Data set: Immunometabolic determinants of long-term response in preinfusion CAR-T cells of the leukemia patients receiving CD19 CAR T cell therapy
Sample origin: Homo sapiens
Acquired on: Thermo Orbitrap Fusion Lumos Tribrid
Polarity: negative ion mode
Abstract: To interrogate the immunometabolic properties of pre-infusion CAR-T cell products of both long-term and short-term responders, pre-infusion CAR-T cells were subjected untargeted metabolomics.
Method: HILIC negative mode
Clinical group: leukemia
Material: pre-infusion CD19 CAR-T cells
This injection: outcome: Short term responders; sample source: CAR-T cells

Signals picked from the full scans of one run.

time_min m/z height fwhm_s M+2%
4.10 202.8096 4.5e4 8 -
4.10 279.0389 3.3e4 14 -
4.10 202.1095 3.2e4 10 -
4.10 142.0202 3.1e4 91 -
4.12 112.9991 2.8e5 5 -
4.12 201.6857 7.6e4 4 -
4.12 267.9341 3.4e4 44 -
4.12 292.9917 2.6e4 45 -
4.14 202.4760 5.8e4 5 -
4.15 291.9885 2.4e5 48 -
4.15 432.9536 7.8e4 43 -
4.15 474.9642 6.9e4 130 -
4.15 202.0517 3.9e4 6 -
4.15 172.9914 3.8e4 35 -
4.16 202.0994 1.0e5 13 -
4.16 123.0873 4.1e4 65 -
4.17 112.9903 4.7e4 18 -
4.17 299.2590 2.9e4 67 -
4.18 112.9991 2.7e5 5 -
4.18 202.0931 2.2e5 28 -
4.18 112.9894 7.9e4 9 -
4.18 288.0182 3.8e4 16 -
4.19 232.9752 8.6e4 67 -
4.19 239.1289 5.1e4 160 -
4.19 227.1286 3.9e4 92 -
4.19 88.0149 3.2e4 7 -
4.20 94.9806 2.4e5 11 -
4.20 240.9695 2.2e5 39 -
4.20 215.0922 6.5e4 178 -
4.20 222.1577 3.3e4 33 -
4.20 202.1189 3.0e4 12 -
4.21 235.1211 5.1e4 72 -
4.21 202.1105 4.4e4 6 -
4.21 227.0923 3.3e4 98 -
4.21 249.9773 3.1e4 60 -
4.21 202.0564 1.2e5 6 -
4.23 121.0295 2.8e5 74 -
4.24 433.9548 2.8e4 43 -
4.25 273.1343 4.1e4 76 -
4.25 202.1150 3.3e4 8 -
4.25 229.1077 2.7e4 89 -
4.28 341.9659 1.3e5 32 -
4.28 750.5437 1.0e5 11 -
4.28 202.4725 8.3e4 11 -
4.28 749.5324 6.0e4 10 -
4.28 223.9539 3.2e4 39 -
4.28 774.5449 2.7e4 11 -
4.28 227.2013 2.5e4 30 -
4.29 115.0400 2.8e5 6 -
4.29 242.9663 1.4e5 36 58
4.29 278.9871 3.4e4 157 -
4.29 202.1119 3.2e4 3 -
4.29 88.0148 2.7e4 5 -
4.30 221.1545 1.7e5 86 -
4.30 201.6841 8.1e4 16 -
4.30 746.5141 7.5e4 7 -
4.30 202.0518 6.6e4 4 -
4.30 309.1708 4.5e4 72 -
4.30 271.1186 3.2e4 64 -
4.30 202.0745 2.7e4 9 -
4.30 202.1268 2.6e4 8 -
4.30 356.1714 2.5e4 70 -
4.31 751.5481 4.4e4 10 -
4.31 113.9941 4.0e4 4 -
4.31 144.0454 4.0e4 35 -
4.31 89.8136 3.3e4 38 -
4.31 197.0819 2.5e4 81 -
4.33 293.0028 3.7e4 112 -
4.33 125.9000 3.3e4 62 -
4.34 294.1790 1.0e5 100 -
4.34 744.5551 3.7e4 13 -
4.35 112.9992 2.5e5 4 -
4.35 236.1053 2.1e5 89 -
4.35 748.5288 1.2e5 11 -
4.35 116.9344 7.5e4 4 -
4.35 154.0986 6.5e4 79 -
4.35 220.1467 5.2e4 28 -
4.36 722.5140 2.3e5 7 14
4.36 790.5600 7.9e4 7 26
4.36 231.9781 4.3e4 40 -
4.36 257.1031 4.1e4 48 -
4.37 87.0087 2.8e5 6 -
4.37 101.0244 1.7e5 14 -
4.37 178.2920 3.9e4 7 -
4.37 202.4758 8.0e4 9 -
4.37 235.9735 2.9e4 53 -
4.37 237.1088 2.7e4 77 -
4.38 112.9877 1.0e5 34 -
4.38 248.0398 4.5e4 30 -
4.38 281.2485 4.1e4 59 -
4.38 271.2276 3.9e4 70 -
4.39 113.9943 3.0e4 17 -
4.39 227.2013 2.5e4 34 -
4.41 177.0205 2.9e4 88 -
4.42 87.0087 2.6e5 3 -
4.42 178.0510 5.4e4 31 -
4.42 792.5553 3.6e4 5 -
4.43 766.5395 1.7e5 6 23
4.43 202.0550 1.3e5 4 -
4.43 202.0995 1.1e5 14 -
